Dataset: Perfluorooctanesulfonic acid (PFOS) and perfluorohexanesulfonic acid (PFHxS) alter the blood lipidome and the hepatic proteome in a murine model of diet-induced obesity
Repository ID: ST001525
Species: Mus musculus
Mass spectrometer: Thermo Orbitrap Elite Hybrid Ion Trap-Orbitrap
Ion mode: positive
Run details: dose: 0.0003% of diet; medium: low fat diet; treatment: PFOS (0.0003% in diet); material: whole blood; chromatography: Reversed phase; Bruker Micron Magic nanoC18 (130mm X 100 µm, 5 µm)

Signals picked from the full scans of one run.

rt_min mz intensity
22.76 657.367 2.8e4
22.76 525.288 5.8e3
22.76 503.306 4.0e3
22.76 459.280 3.1e3
22.76 455.171 2.6e3
22.76 399.748 1.0e3
22.84 886.521 2.2e3
22.84 527.769 1.3e3
22.84 549.751 1.1e3
22.88 435.251 1.1e4
22.88 457.233 7.2e3
22.88 443.765 6.5e3
22.88 454.756 4.1e3
22.88 454.225 2.7e3
22.88 538.760 1.9e3
22.88 552.229 1.7e3
22.88 519.256 1.4e3
22.88 706.385 1.1e3
22.88 711.340 1.0e3
22.88 870.498 1.0e3
22.91 446.242 6.2e3
22.91 452.278 2.4e3
22.91 497.251 2.1e3
22.91 649.364 1.4e3
22.91 536.283 1.4e3
22.91 463.267 1.3e3
22.96 575.392 2.3e3
22.96 887.525 1.0e3
23.03 593.277 1.3e3
23.03 547.273 1.1e3
23.06 360.207 2.6e4
23.06 609.309 2.1e4
23.06 371.198 2.0e4
23.06 587.327 1.8e4
23.06 379.711 1.3e4
23.06 379.180 8.6e3
23.06 560.328 4.4e3
23.06 522.260 2.2e3
23.06 666.390 1.9e3
23.06 671.346 1.4e3
